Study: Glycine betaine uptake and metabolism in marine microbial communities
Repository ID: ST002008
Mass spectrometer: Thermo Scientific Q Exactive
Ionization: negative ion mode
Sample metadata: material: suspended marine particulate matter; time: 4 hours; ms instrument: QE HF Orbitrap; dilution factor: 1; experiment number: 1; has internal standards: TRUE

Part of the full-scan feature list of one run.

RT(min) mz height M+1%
0.08 171.0669 6.8e5 -
0.08 96.0079 5.6e5 -
0.08 72.0079 4.8e5 -
0.08 72.9919 4.7e5 -
0.08 73.0283 4.7e5 -
0.08 87.0075 4.4e5 -
0.08 115.9196 4.0e5 -
0.08 100.0392 3.9e5 -
0.08 88.0028 3.3e5 -
0.08 100.0029 3.2e5 -
0.08 71.0126 2.5e5 -
0.08 99.0076 1.7e5 -
0.08 228.1780 1.0e5 -
0.08 73.0156 9.8e4 -
0.08 172.0066 5.8e4 -
0.12 109.9408 5.8e5 -
0.12 138.9095 4.8e5 -
0.12 146.9650 4.7e5 -
0.12 122.9665 4.5e5 -
0.12 112.9845 3.0e5 -
0.12 85.0283 2.6e5 -
0.13 166.9566 2.2e5 -
0.15 118.9171 5.5e5 -
0.15 61.0167 3.0e5 -
0.15 156.9202 1.4e5 -
0.15 280.2648 9.0e4 -
0.16 117.0182 5.3e5 -
0.16 178.9023 3.6e5 -
0.16 227.2014 1.2e5 -
0.18 325.1845 1.2e5 -
0.18 145.9826 1.0e5 -
0.20 60.9670 2.6e5 -
0.21 154.0865 1.2e5 -
0.23 60.8697 6.8e5 -
0.23 133.0510 5.9e5 -
0.23 122.0348 5.2e5 -
0.23 95.0239 4.4e5 -
0.23 131.0353 4.2e5 -
0.23 175.0617 3.1e5 -
0.23 198.0781 2.0e5 -
0.23 146.0714 1.6e5 -
0.25 121.0284 3.0e5 -
0.25 60.9786 2.0e5 -
0.25 128.0342 1.1e5 -
0.26 71.0126 1.6e5 -
0.26 61.0368 1.4e5 -
0.28 284.8675 2.1e5 -
0.28 195.9053 1.3e5 -
0.30 244.8747 2.5e5 -
0.31 112.9981 3.0e5 -
0.31 228.1611 1.5e5 -
0.33 141.0004 2.0e5 -
0.33 211.2830 1.0e5 -
0.35 194.9053 5.7e5 -
0.35 61.0045 3.9e5 -
0.35 60.9793 2.9e5 -
0.35 228.1560 2.0e5 -
0.35 283.6372 1.5e5 -
0.35 138.0187 1.4e5 -
0.35 239.1398 1.3e5 -
0.36 80.0105 4.0e5 -
0.36 350.8394 1.2e5 -
0.38 138.0663 6.6e5 -
0.38 162.0665 5.2e5 -
0.38 99.0188 4.1e5 -
0.38 249.9703 2.8e5 -
0.38 114.0185 2.8e5 -
0.38 205.1593 2.8e5 -
0.41 158.0074 3.6e5 -
0.41 193.0500 1.8e5 -
0.41 92.0494 1.6e5 -
0.41 180.9572 1.5e5 -
0.41 325.1846 9.1e4 -
0.44 61.0270 2.6e5 -
0.44 87.0187 9.3e4 -
0.49 80.9156 1.1e5 -
0.51 294.9038 2.6e5 -
0.51 228.1464 1.8e5 -
0.54 157.0150 5.4e5 -
0.54 97.0396 1.1e5 -
0.54 216.8535 1.0e5 -
0.56 226.0541 2.7e5 -
0.59 133.0510 4.2e5 -
0.59 146.0714 1.9e5 -
0.59 189.0775 1.8e5 -
0.59 107.0240 1.6e5 -
0.59 228.1401 1.5e5 -
0.64 400.8683 2.2e5 -
0.64 118.9318 9.9e4 -
0.67 146.0237 9.9e4 -
0.69 130.0400 4.8e5 -
0.69 118.0400 4.2e5 -
0.69 157.0511 4.1e5 -
0.69 148.0507 3.2e5 -
0.70 109.9409 9.6e4 -
0.72 186.0780 2.5e5 -
0.72 95.0240 1.7e5 -
0.72 336.3275 1.1e5 -
0.73 82.0398 5.5e5 -
0.73 228.1336 1.9e5 -
0.75 138.0187 1.2e5 -
0.77 76.9688 1.4e5 -
0.78 149.0459 1.2e5 -
0.80 228.1274 1.9e5 -
0.80 166.9567 1.5e5 -
0.83 123.9010 1.0e5 -
0.86 334.8966 2.5e5 -
0.86 115.0390 1.3e5 -
0.88 311.1688 1.1e5 -
0.90 61.0270 2.8e5 -
0.90 60.9797 2.1e5 -
0.90 60.9744 1.4e5 -
0.91 129.0911 8.9e4 -
0.93 146.0238 1.4e5 -
0.97 228.1186 2.0e5 -
0.97 92.0494 1.5e5 -
0.99 60.9566 3.0e5 -
0.99 118.0400 1.2e5 -
0.99 325.1847 9.4e4 -
1.01 60.9673 1.5e5 -
1.01 87.0076 9.2e4 -
1.02 96.0080 1.2e5 -
1.04 61.0021 6.5e5 -
1.04 109.9409 1.1e5 -
1.05 99.0189 1.4e5 -
1.07 117.0182 2.1e5 -
1.07 136.8907 1.1e5 -
1.09 336.3278 1.8e5 -
1.09 140.9647 1.1e5 -
1.09 283.6372 1.1e5 -
1.12 239.1400 1.3e5 -
1.12 129.0911 1.3e5 -
1.15 121.0509 4.4e5 -
1.15 159.0668 3.1e5 -
1.15 130.0400 2.6e5 -
1.15 148.0507 2.5e5 -
1.15 60.9785 2.2e5 -
1.15 133.0509 2.1e5 -
1.15 163.0618 1.9e5 -
1.16 109.0396 6.6e5 -
1.16 65.0134 3.7e5 -
1.16 114.0186 1.6e5 -
1.16 80.9156 1.2e5 -
1.20 227.2015 1.3e5 -
1.20 115.0390 1.2e5 -
1.20 115.0026 1.2e5 -
1.21 112.9845 1.5e5 -
1.23 228.9317 4.8e5 -
1.26 188.9388 3.5e5 -
1.26 336.3275 9.3e4 -
1.27 136.8907 1.1e5 -
1.31 280.2649 9.0e4 -
1.32 145.0510 6.3e5 -
1.32 105.0446 5.5e5 -
1.32 118.0400 5.3e5 -
1.32 171.0667 5.2e5 -
1.32 157.0511 4.6e5 -
1.32 186.0780 4.2e5 -
1.32 147.0667 3.0e5 -
1.32 150.0664 2.9e5 -
1.32 92.0242 2.6e5 -
1.32 228.1070 2.0e5 -
1.32 76.9688 1.3e5 -
1.34 146.0238 1.4e5 -
1.34 114.0185 1.3e5 -
1.34 96.0080 1.2e5 -
1.35 61.0169 2.5e5 -
1.35 154.0866 8.6e4 -
1.39 60.9668 2.0e5 -
1.39 63.9995 1.5e5 -
1.39 109.9409 1.3e5 -
1.40 61.0050 2.2e5 -
1.45 120.0556 3.3e5 -
1.45 121.0508 2.6e5 -
1.50 129.0911 1.8e5 -
1.50 123.9010 1.7e5 -
1.51 162.9593 3.8e5 -
1.51 138.9095 9.6e4 -
1.51 102.0549 9.0e4 -
1.53 312.9020 1.0e5 -
1.54 82.0398 6.4e5 -
1.54 159.0668 5.5e5 -
1.54 65.0134 5.1e5 -
1.54 134.0350 4.6e5 -
1.54 82.0286 4.2e5 -
1.54 68.0130 3.4e5 -
1.54 95.0239 2.0e5 -
1.54 99.0189 1.8e5 -
1.56 143.9147 1.2e5 -
1.61 72.0079 2.1e5 -
1.63 115.0390 1.1e5 -
1.64 154.0866 1.1e5 -
1.66 60.9785 2.4e5 -
1.66 228.0989 1.7e5 -
1.67 114.0185 1.3e5 -
1.67 60.9669 1.2e5 -
1.70 92.0494 1.3e5 -
1.72 317.1397 3.0e5 -
1.74 121.0509 5.3e5 -
1.74 150.0664 4.1e5 -
